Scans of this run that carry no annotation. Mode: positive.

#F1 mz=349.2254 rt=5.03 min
67.0213[8]|109.0380[5]|131.0638[5]|135.0927[7]|149.0727[4]|149.1112[4]|173.1117[5]|317.1819[5]|318.1734[9]|333.1432[8]|335.1834[7]|347.2094[41]|349.2246[100]

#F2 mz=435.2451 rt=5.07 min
81.0397[18]|95.0569[28]|98.9558[67]|109.0742[23]|121.0751[11]|123.0916[12]|133.0767[13]|154.9878[84]|161.1105[11]|173.0001[18]|245.2116[16]|263.2233[34]|337.2639[100]|338.2672[30]

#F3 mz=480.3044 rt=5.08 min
95.0568[5]|124.9122[5]|135.0925[5]|140.0440[5]|154.9870[5]|308.2838[14]|309.2884[5]|337.2686[5]|339.2797[100]|340.2833[26]|434.2617[6]|461.2003[18]|478.2512[9]|478.3640[10]

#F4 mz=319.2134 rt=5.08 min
95.0568[4]|107.0585[3]|109.0375[9]|121.0760[3]|123.0549[46]|124.0577[2]|135.0567[7]|137.0718[3]|179.1227[100]|180.1267[7]|193.1396[3]|265.1659[30]|266.1697[2]|303.2203[4]

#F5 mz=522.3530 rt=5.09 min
86.0667[5]|104.0794[23]|105.0831[1]|124.9745[6]|166.0412[1]|184.0536[100]|185.0569[7]|258.0952[3]|339.2794[4]|504.3416[5]|505.3444[2]|522.3522[17]

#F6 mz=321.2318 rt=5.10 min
95.0569[4]|107.0583[3]|109.0376[9]|123.0548[38]|124.0580[4]|135.0558[7]|137.0716[4]|179.1229[100]|180.1263[10]|193.1391[3]|265.1657[24]|266.1698[3]|303.2209[3]|321.2312[27]

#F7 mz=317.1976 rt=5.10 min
81.0393[5]|95.0566[6]|109.0377[10]|121.0755[4]|123.0547[53]|133.0769[4]|135.0586[5]|137.0718[5]|173.1150[3]|179.1227[100]|193.1404[4]|265.1646[19]|315.1836[4]|317.1980[55]

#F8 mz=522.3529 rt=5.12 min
86.0670[6]|104.0794[27]|105.0827[2]|124.9745[6]|184.0536[100]|185.0571[7]|258.0958[2]|339.2800[3]|340.2850[1]|504.3432[4]|505.3446[1]|522.3522[14]

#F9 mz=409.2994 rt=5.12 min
81.0392[4]|83.0304[5]|84.0142[24]|95.0570[6]|101.0430[5]|109.0738[3]|123.0915[2]|129.0407[17]|130.0249[100]|131.0287[5]|147.0531[23]|147.0938[2]|245.2097[2]|263.2235[3]

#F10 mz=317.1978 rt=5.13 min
79.0249[4]|95.0542[5]|105.0413[4]|106.0463[3]|109.0349[3]|121.0740[5]|123.0537[8]|135.0924[4]|179.1243[20]|264.2487[3]|265.1634[5]|282.2641[3]|315.1813[14]|317.1973[100]

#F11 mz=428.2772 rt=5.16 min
73.9919[12]|86.0663[26]|107.0575[12]|120.0548[75]|121.0030[19]|132.0769[27]|148.0189[13]|149.0041[22]|166.0320[59]|166.0645[31]|277.2037[18]|318.2681[18]|364.2757[100]|365.2778[27]

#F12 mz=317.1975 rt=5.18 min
95.0575[6]|107.0570[8]|123.0553[12]|139.0544[4]|147.0933[5]|151.0888[4]|179.1211[10]|215.0231[4]|243.0713[6]|261.0833[4]|282.2672[5]|312.1523[4]|315.1802[9]|317.1974[100]

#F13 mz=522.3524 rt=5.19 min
86.0672[4]|104.0800[25]|105.0412[2]|105.0817[3]|124.9739[6]|184.0535[100]|185.0590[8]|258.0921[2]|317.1926[2]|337.2639[6]|339.2766[5]|504.3423[3]|520.3373[7]|522.3519[10]

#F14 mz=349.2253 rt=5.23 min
93.0392[1]|95.0505[1]|121.0739[2]|135.0925[1]|209.0973[2]|249.1324[1]|327.1524[1]|347.2107[2]|349.2255[100]

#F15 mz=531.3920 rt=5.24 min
218.0293[5]|317.1989[14]|318.1984[4]|339.1833[4]|349.2252[6]|351.1724[4]|351.2426[4]|369.1891[8]|449.1976[3]|469.3272[4]|528.3301[5]|528.4232[8]|529.3030[6]|531.3941[100]

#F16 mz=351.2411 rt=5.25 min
349.2265[13]|351.2402[100]

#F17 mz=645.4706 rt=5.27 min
317.1979[3]|319.2139[4]|320.2161[1]|343.2113[2]|344.2180[1]|349.2260[33]|350.2290[6]|351.2414[100]|352.2450[19]|353.1980[3]|353.2471[2]

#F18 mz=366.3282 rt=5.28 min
67.0221[3]|79.0234[2]|81.0394[10]|93.0412[3]|95.0569[15]|106.0222[3]|107.0581[3]|109.0741[8]|121.0756[3]|123.0912[3]|307.2514[100]|308.2549[18]|309.2573[2]|366.3279[17]

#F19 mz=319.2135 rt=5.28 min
81.0392[2]|93.0418[1]|105.0425[1]|123.0533[3]|129.0437[1]|147.0948[1]|149.0700[2]|179.1235[6]|239.0750[1]|254.0999[1]|265.1707[3]|304.1824[1]|317.1969[10]|319.2133[100]

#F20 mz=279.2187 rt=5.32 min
69.0372[6]|79.0227[8]|81.0395[13]|93.0410[12]|95.0573[21]|105.0420[9]|107.0587[6]|109.0743[7]|121.0746[10]|131.0599[7]|133.0779[6]|147.0930[13]|149.0004[100]|150.0052[7]

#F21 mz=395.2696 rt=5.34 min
95.0571[12]|145.0807[11]|154.9894[12]|183.0965[15]|223.1315[15]|241.0623[11]|249.1488[12]|250.1538[12]|335.1801[71]|336.1855[20]|353.1912[100]|354.1946[22]|377.3119[37]|395.2678[91]

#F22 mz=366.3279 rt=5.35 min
81.0385[5]|95.0566[12]|109.0738[5]|121.0755[4]|123.0920[3]|131.0601[3]|145.0772[4]|151.0891[3]|177.1076[5]|179.1190[3]|307.2509[100]|308.2526[12]|353.1918[3]|366.3301[22]

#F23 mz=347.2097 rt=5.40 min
95.0232[5]|119.0585[6]|135.0926[9]|161.1087[7]|168.9952[5]|184.9803[5]|194.9821[7]|200.0146[6]|263.0245[9]|265.0681[6]|279.0737[6]|329.1340[12]|345.2287[8]|347.2091[100]

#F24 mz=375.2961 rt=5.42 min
157.0792[35]|195.0980[39]|197.1134[18]|209.1160[38]|210.1199[17]|211.1296[17]|223.1316[42]|234.1246[25]|235.1320[51]|236.1371[18]|249.1478[83]|250.1546[53]|251.1627[41]|375.2956[100]

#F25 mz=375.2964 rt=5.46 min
105.0445[38]|107.0549[44]|135.0556[40]|135.0886[37]|157.0787[82]|206.1353[38]|207.1070[43]|251.1667[51]|278.2000[46]|327.2438[65]|337.1963[59]|358.2667[37]|373.2447[41]|375.2927[100]

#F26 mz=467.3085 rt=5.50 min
149.0738[3]|183.0953[3]|204.0439[2]|251.1304[2]|325.2024[2]|333.2295[5]|363.2984[6]|373.2771[2]|391.2926[11]|392.2939[3]|449.2973[6]|464.2767[2]|465.2936[13]|467.3069[100]

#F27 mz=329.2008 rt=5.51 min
109.0751[7]|149.0732[15]|170.0406[13]|171.0597[19]|175.0904[5]|187.0920[100]|188.0952[11]|189.1069[7]|199.0931[15]|213.1108[26]|226.1184[5]|227.1278[12]|271.1924[19]|310.1723[5]

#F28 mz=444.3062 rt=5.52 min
91.0280[4]|119.0231[9]|121.0753[4]|123.0177[15]|133.0765[4]|136.0515[100]|137.0547[9]|147.0218[12]|165.0329[83]|166.0361[8]|173.0758[6]|182.0613[37]|215.1223[5]|426.3128[7]

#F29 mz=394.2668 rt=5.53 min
157.0791[64]|183.0959[26]|195.0977[55]|197.1134[26]|209.1147[51]|211.1303[34]|223.1309[53]|235.1323[16]|250.1564[27]|251.1639[26]|375.2964[19]|377.3121[100]|378.3163[36]|394.2675[17]

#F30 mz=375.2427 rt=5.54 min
157.0792[100]|183.0970[27]|195.0974[65]|197.1141[29]|209.1142[72]|210.1213[18]|211.1306[30]|223.1314[61]|235.1329[22]|237.1457[16]|250.1561[35]|251.1641[23]|262.2021[16]|360.2804[18]

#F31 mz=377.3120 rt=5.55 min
157.0789[53]|183.0968[17]|195.0976[38]|197.1138[13]|209.1146[36]|210.1208[12]|211.1301[20]|223.1314[31]|235.1319[10]|237.1476[8]|250.1560[19]|251.1646[15]|342.2682[9]|377.3120[100]

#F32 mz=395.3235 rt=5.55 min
157.0790[62]|183.0968[20]|195.0979[47]|196.1033[13]|197.1131[16]|209.1145[43]|210.1194[13]|211.1300[28]|223.1311[42]|235.1318[14]|250.1564[23]|251.1638[19]|377.3121[100]|378.3154[32]

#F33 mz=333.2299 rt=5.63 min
81.0382[6]|95.0215[5]|135.0559[9]|147.0584[6]|149.0006[7]|149.0740[11]|150.0786[6]|171.0128[5]|173.0079[6]|187.0440[6]|189.1093[7]|293.1996[6]|331.1482[48]|333.2287[100]

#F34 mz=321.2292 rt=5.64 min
81.0395[9]|93.0409[8]|109.0365[9]|133.0756[9]|151.0298[13]|160.0360[6]|171.0083[6]|179.1216[29]|241.0623[6]|247.0541[7]|249.0625[7]|261.1299[6]|267.0793[14]|321.2288[100]

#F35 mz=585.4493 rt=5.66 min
95.0565[42]|107.0580[43]|109.0741[39]|121.0738[28]|131.0589[35]|137.1084[33]|145.0781[53]|163.0896[47]|209.1013[49]|293.1981[100]|311.2253[26]|333.2301[35]|389.3352[28]|582.4502[36]

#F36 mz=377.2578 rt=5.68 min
95.0571[5]|109.0728[4]|123.0919[3]|142.0536[7]|155.0626[5]|157.0789[100]|158.0828[13]|159.0946[26]|160.0981[4]|171.0946[4]|183.0967[4]|197.1146[4]|211.1297[3]|377.2570[7]

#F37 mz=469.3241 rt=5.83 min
157.0795[11]|159.0690[15]|159.0946[10]|188.0505[43]|225.1112[11]|349.2786[11]|363.2965[12]|375.2977[20]|376.2983[10]|393.3073[60]|394.3102[15]|411.3158[10]|467.3054[23]|469.3232[100]

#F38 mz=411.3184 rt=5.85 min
145.0768[17]|157.0786[50]|159.0957[20]|171.0951[18]|183.0972[18]|195.0987[32]|197.1145[17]|209.1153[27]|223.1314[19]|251.1641[18]|377.3117[100]|378.3156[24]|393.3075[18]|395.3214[28]

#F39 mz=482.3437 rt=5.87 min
90.0255[2]|95.0206[1]|97.9950[5]|100.0110[2]|116.0081[4]|124.0502[7]|142.0626[11]|166.0650[2]|184.0770[17]|185.0801[2]|202.0888[100]|203.0923[11]|204.0943[1]|220.1004[11]

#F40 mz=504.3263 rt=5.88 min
202.0891[4]|224.0727[12]|225.0753[1]|387.2791[2]|388.2815[1]|433.2877[1]|501.3630[1]|504.3260[100]

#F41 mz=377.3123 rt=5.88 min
142.0540[7]|149.1100[8]|157.0789[100]|158.0823[10]|159.0947[50]|160.0984[6]|171.0961[10]|183.0958[7]|197.1133[9]|211.1300[6]|251.1642[9]|252.1718[6]|375.2969[7]|377.3116[64]

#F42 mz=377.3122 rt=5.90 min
157.0790[100]|158.0816[16]|159.0945[40]|195.0971[26]|208.1047[16]|209.1145[27]|211.1293[19]|223.1325[31]|235.1324[39]|249.1483[45]|250.1579[29]|251.1622[19]|375.2957[67]|377.3123[56]

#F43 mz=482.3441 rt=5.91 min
95.0575[7]|97.9947[9]|116.0087[8]|123.0170[10]|124.0504[8]|124.9103[8]|142.0613[19]|184.0751[26]|202.0892[100]|203.0918[10]|220.1004[15]|461.2075[11]|479.3534[12]|480.3161[7]

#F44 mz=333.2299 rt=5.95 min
69.0386[3]|71.0546[4]|81.0394[6]|95.0564[14]|96.0598[3]|97.0738[4]|107.0572[7]|109.0738[5]|119.0571[3]|123.0913[3]|239.2224[4]|313.2623[3]|331.2095[4]|333.2286[100]

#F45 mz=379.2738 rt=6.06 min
157.0793[100]|158.0800[15]|159.0945[43]|171.0909[11]|195.1004[14]|197.1125[19]|209.1153[28]|211.1311[19]|223.1340[19]|236.1388[14]|250.1548[12]|337.1966[32]|377.3109[59]|379.2712[15]

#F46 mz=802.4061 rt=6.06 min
113.0333[34]|135.0166[45]|146.9583[39]|184.0520[27]|247.0789[100]|359.1379[94]|376.3105[37]|436.3336[24]|451.3150[48]|467.3089[21]|471.1956[70]|583.2487[41]|621.4840[39]|745.4798[33]

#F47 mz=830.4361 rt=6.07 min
113.0323[30]|132.0796[18]|184.0534[31]|301.2781[12]|436.3363[26]|467.3080[100]|468.3083[13]|566.5559[23]|567.5539[42]|568.5527[15]|575.5015[67]|576.5070[12]|599.5042[18]|830.4374[18]

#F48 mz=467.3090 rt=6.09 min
95.0602[2]|123.0154[2]|147.0616[2]|151.1261[2]|170.0748[2]|188.0564[3]|193.0658[2]|237.0979[2]|267.1038[2]|406.3397[3]|464.2772[2]|465.2090[2]|465.2904[15]|467.3086[100]

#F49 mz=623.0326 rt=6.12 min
289.9300[6]|331.9440[8]|351.9486[5]|393.9639[16]|413.9682[10]|415.9649[10]|455.9820[13]|475.9896[17]|477.9858[30]|478.9874[5]|540.0049[77]|541.0042[9]|558.0136[27]|623.0330[100]

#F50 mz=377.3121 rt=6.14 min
142.0538[7]|157.0788[38]|159.0948[6]|183.0963[7]|195.0986[21]|197.1118[8]|209.1154[23]|211.1305[12]|223.1313[23]|235.1316[8]|237.1466[6]|250.1568[20]|251.1628[14]|377.3123[100]

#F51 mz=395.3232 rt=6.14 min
157.0790[39]|183.0973[11]|195.0977[32]|197.1126[18]|209.1143[34]|210.1207[11]|211.1306[23]|223.1314[32]|235.1311[12]|237.1472[12]|250.1565[23]|251.1636[21]|377.3123[100]|378.3149[37]

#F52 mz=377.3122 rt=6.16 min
157.0787[13]|181.0808[4]|183.0966[8]|195.0979[17]|196.1019[5]|197.1139[8]|209.1143[14]|211.1298[6]|223.1316[16]|235.1319[12]|237.1479[7]|250.1563[27]|251.1623[15]|377.3119[100]

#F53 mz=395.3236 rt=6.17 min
157.0785[21]|181.0798[6]|183.0976[11]|195.0976[15]|197.1120[10]|209.1145[25]|211.1299[9]|223.1306[18]|235.1326[12]|237.1462[7]|250.1565[28]|251.1629[18]|377.3118[100]|378.3162[26]

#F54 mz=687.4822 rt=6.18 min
335.2097[6]|336.2173[2]|391.2368[4]|409.2466[5]|410.2499[1]|573.3754[1]|575.5018[2]|587.3859[1]|601.2503[1]|602.2453[2]|666.6377[1]|684.4608[1]|685.4683[13]|687.4815[100]

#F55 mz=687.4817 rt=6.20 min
319.2124[1]|335.2099[6]|336.2120[1]|391.2382[4]|392.2415[1]|407.2328[1]|409.2491[3]|469.3243[1]|575.5065[1]|601.2401[1]|602.2484[1]|684.4568[2]|685.4653[16]|687.4824[100]

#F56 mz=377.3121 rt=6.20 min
157.0788[28]|181.0797[5]|183.0968[14]|195.0983[18]|196.1023[6]|197.1134[10]|209.1147[28]|211.1293[8]|223.1305[19]|235.1314[8]|237.1480[8]|250.1574[27]|251.1635[16]|377.3122[100]

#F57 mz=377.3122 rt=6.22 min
155.0622[14]|157.0788[52]|183.0971[21]|195.0982[33]|197.1130[20]|209.1133[38]|210.1196[11]|211.1300[18]|223.1319[28]|237.1467[11]|250.1568[18]|251.1629[12]|375.2963[12]|377.3109[100]

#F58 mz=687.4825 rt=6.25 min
282.2620[2]|335.2083[6]|336.2161[2]|337.2654[2]|349.1827[2]|351.2040[5]|391.2365[2]|407.2343[12]|408.2420[3]|575.5037[2]|666.6369[2]|684.4503[2]|685.4647[62]|687.4818[100]

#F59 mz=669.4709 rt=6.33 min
81.0403[1]|95.0566[1]|149.1086[2]|317.1969[5]|319.2153[2]|373.2268[2]|375.2408[4]|376.2455[1]|573.4864[1]|575.5015[5]|622.0217[2]|666.4395[1]|667.4538[4]|669.4710[100]

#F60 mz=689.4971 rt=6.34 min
335.2075[2]|351.2007[1]|353.2191[4]|354.2198[2]|392.2459[1]|393.2516[1]|407.2322[1]|409.2503[10]|410.2484[2]|575.5019[2]|669.4758[1]|686.4711[8]|687.4818[41]|689.4963[100]

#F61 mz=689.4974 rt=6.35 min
335.2115[2]|353.2222[5]|375.2439[1]|391.2385[2]|407.2312[2]|409.2502[18]|410.2512[4]|575.5007[4]|578.3324[1]|669.4702[2]|670.4758[1]|686.4642[11]|687.4809[59]|689.4960[100]

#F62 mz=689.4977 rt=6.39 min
184.0511[2]|259.1909[2]|335.2086[3]|351.2047[3]|391.2419[3]|407.2355[3]|409.2486[33]|410.2553[9]|575.5036[5]|576.5078[2]|669.4714[2]|686.4677[11]|687.4814[100]|689.4968[77]

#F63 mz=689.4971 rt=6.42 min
95.0566[3]|351.2055[7]|391.2370[3]|392.2456[3]|407.2319[2]|409.2505[40]|410.2550[8]|411.2578[3]|573.4797[2]|575.5030[10]|576.5084[3]|686.4601[7]|687.4821[100]|689.4961[92]

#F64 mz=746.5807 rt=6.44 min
184.0539[10]|259.2278[46]|260.2321[12]|272.2447[34]|276.2556[100]|277.2485[20]|294.2691[14]|368.3092[12]|530.4896[49]|531.4938[20]|548.5013[53]|549.5041[23]|603.5340[9]|710.5538[11]

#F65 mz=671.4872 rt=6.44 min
239.2212[1]|263.2201[1]|301.2030[1]|319.2138[5]|320.2162[1]|335.2464[1]|375.2427[6]|376.2436[1]|573.4861[1]|575.5007[4]|576.5135[1]|668.4592[3]|669.4661[6]|671.4868[100]

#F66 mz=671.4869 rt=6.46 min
319.2135[4]|320.2149[1]|333.1933[1]|335.2490[1]|375.2420[5]|376.2480[1]|575.5005[2]|576.5048[1]|653.4733[1]|668.4567[2]|669.4687[5]|671.4863[100]

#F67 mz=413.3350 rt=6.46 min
145.0769[8]|173.0754[88]|174.0784[10]|175.0909[21]|187.0923[5]|191.0875[100]|192.0910[13]|213.1087[7]|215.1254[8]|241.1434[5]|395.3237[23]|396.3281[8]|411.3183[12]|413.3324[10]

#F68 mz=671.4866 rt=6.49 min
317.1955[1]|319.2148[7]|320.2176[1]|335.2463[1]|375.2418[6]|376.2454[1]|559.3590[1]|560.3668[1]|573.4846[1]|575.5005[3]|576.4981[1]|668.4590[2]|669.4705[12]|671.4870[100]

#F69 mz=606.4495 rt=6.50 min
86.0672[4]|95.0555[1]|104.0791[27]|105.0825[2]|124.9748[3]|184.0534[100]|185.0574[4]|258.0958[2]|295.2149[1]|423.3753[3]|588.4426[5]|589.4444[2]|603.4437[2]|606.4479[34]

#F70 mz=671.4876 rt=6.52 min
317.1968[1]|319.2139[4]|320.2177[1]|375.2425[4]|376.2441[1]|559.3581[2]|560.3616[1]|575.5016[1]|668.4547[1]|669.4713[12]|671.4870[100]

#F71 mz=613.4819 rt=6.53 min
131.0603[3]|145.0770[5]|277.2034[13]|295.2152[4]|317.1960[7]|319.2145[8]|333.1911[15]|334.1956[4]|335.2092[100]|336.2138[18]|337.2176[4]|610.4836[13]|611.4216[5]|611.4931[5]

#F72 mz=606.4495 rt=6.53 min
86.0660[2]|95.0580[2]|104.0794[30]|124.9736[3]|184.0537[100]|185.0565[7]|258.0959[4]|277.2028[6]|423.3723[2]|588.4397[5]|589.4370[4]|603.4076[2]|604.4659[2]|606.4508[31]

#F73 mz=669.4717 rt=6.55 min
317.1992[7]|318.2008[3]|319.2129[5]|335.2085[3]|373.2266[6]|375.2397[3]|391.2386[3]|573.4828[3]|575.4994[6]|622.0341[4]|637.4447[4]|666.4965[5]|667.4562[41]|669.4708[100]

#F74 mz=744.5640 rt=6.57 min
264.2562[22]|272.2434[23]|275.2231[21]|280.2510[40]|292.2523[100]|293.2549[24]|310.2639[34]|364.3118[17]|546.4862[41]|564.4969[41]|565.5029[19]|603.5342[33]|741.4471[26]|742.4513[19]

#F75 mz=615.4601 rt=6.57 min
235.1146[3]|317.1998[5]|319.2118[10]|320.2147[3]|333.1933[7]|335.2088[48]|336.2135[12]|337.2249[37]|338.2290[7]|355.0636[4]|357.0575[4]|506.3779[3]|613.4414[27]|615.4592[100]

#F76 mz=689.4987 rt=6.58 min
269.1198[2]|335.2097[4]|353.2204[6]|391.2413[2]|409.2469[5]|410.2544[3]|551.4999[2]|575.5038[5]|595.4689[2]|671.4858[5]|672.4891[3]|686.4675[8]|687.4809[45]|689.4972[100]

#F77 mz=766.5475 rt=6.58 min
120.9382[4]|163.9874[7]|184.0536[12]|335.2088[3]|337.2631[2]|353.2219[5]|353.2541[3]|435.3181[2]|625.5195[3]|763.4493[2]|763.5530[16]|764.5307[57]|764.6331[4]|766.5460[100]

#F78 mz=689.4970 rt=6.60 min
269.1229[3]|351.2034[2]|353.2212[6]|409.2513[7]|551.5015[3]|552.5018[2]|575.5070[5]|595.4675[5]|671.4885[8]|672.4854[5]|686.4625[16]|686.9561[6]|687.4800[51]|689.4965[100]

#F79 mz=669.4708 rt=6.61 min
317.2000[12]|319.2126[6]|333.1940[5]|335.2057[6]|337.2688[4]|373.2227[10]|375.2417[4]|391.2362[5]|573.4963[4]|575.5068[7]|653.4661[5]|666.5015[4]|667.4560[49]|669.4720[100]

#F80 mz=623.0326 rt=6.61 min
264.2530[5]|331.9409[8]|351.9512[7]|393.9651[19]|413.9720[9]|415.9619[8]|455.9824[17]|457.9747[6]|475.9920[17]|477.9858[28]|540.0030[81]|541.0104[8]|558.0159[25]|623.0300[100]

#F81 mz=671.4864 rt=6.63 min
319.2138[7]|320.2148[2]|333.1921[2]|335.2067[2]|375.2425[4]|376.2463[1]|391.2355[2]|575.5052[5]|576.5053[1]|653.4786[3]|654.4811[2]|668.4564[3]|669.4711[25]|671.4866[100]

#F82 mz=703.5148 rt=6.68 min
244.2129[1]|276.2554[6]|277.2626[2]|337.2664[1]|367.2363[6]|368.2402[1]|423.2634[4]|424.2643[1]|502.4563[2]|520.4702[1]|602.5172[1]|603.4182[1]|701.5053[4]|703.5140[100]

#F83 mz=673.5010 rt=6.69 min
319.2132[6]|320.2183[2]|321.2320[2]|335.2414[1]|375.2439[6]|376.2479[2]|377.2577[3]|391.2329[1]|573.4825[1]|575.4994[5]|576.5075[3]|670.4750[14]|671.4860[100]|673.5012[85]

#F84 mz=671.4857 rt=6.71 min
239.2240[1]|313.2584[1]|319.2126[6]|333.1943[4]|335.2075[4]|335.2475[2]|375.2406[6]|376.2491[2]|391.2368[3]|575.5021[6]|576.5077[2]|668.4557[5]|669.4713[97]|671.4861[100]

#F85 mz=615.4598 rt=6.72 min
195.0805[9]|319.2121[5]|320.2158[3]|333.1909[9]|334.1957[9]|335.2106[56]|336.2149[8]|337.2224[3]|500.3686[5]|597.4505[3]|612.4959[93]|613.4537[14]|613.5009[41]|615.4594[100]

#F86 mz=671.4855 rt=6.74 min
317.1983[2]|319.2121[3]|333.1951[2]|334.1951[1]|335.2106[5]|357.1931[1]|373.2280[2]|375.2419[5]|391.2369[3]|575.5051[6]|576.5057[2]|668.4528[2]|669.4712[100]|671.4852[77]

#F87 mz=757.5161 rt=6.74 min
95.0575[3]|123.0904[3]|184.0531[100]|185.0563[4]|245.2120[4]|263.2238[9]|337.2624[6]|573.4856[5]|575.5011[22]|576.5094[4]|599.5021[45]|600.5054[21]|601.5132[6]|602.5169[3]

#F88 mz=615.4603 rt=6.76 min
195.0828[5]|221.1007[2]|320.2169[2]|332.1797[2]|333.1970[2]|335.2089[39]|336.2131[8]|337.2228[3]|413.2512[2]|612.4275[4]|612.4970[4]|613.3430[2]|613.4439[8]|615.4575[100]

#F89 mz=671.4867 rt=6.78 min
263.2202[2]|333.1939[7]|334.1974[3]|335.2110[6]|336.2155[3]|373.2277[2]|389.2238[3]|391.2377[3]|575.5013[11]|576.5045[4]|668.4561[3]|669.3982[3]|669.4708[100]|671.4851[81]

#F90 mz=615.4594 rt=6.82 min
195.0807[32]|196.0841[3]|235.1144[17]|236.1174[4]|277.2039[2]|303.2154[4]|319.2123[2]|321.2296[1]|335.2096[100]|336.2135[23]|337.2205[3]|612.4928[2]|613.4415[11]|615.4586[60]

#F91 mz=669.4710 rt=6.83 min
317.1997[5]|333.1917[5]|335.2089[10]|337.2654[4]|357.1932[4]|389.2227[4]|391.2440[5]|571.4670[4]|575.4993[12]|622.0312[5]|666.4412[5]|666.5002[4]|667.4564[18]|669.4707[100]

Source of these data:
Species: Coprinopsis atramentaria
MS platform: impact HD
Extract: methanol
Material: mushroom fruiting body tissue
Setting: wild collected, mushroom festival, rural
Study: Mount Pisgah Mushrooms 2019 Samples
Keywords: Mushrooms, Mount Pisgah
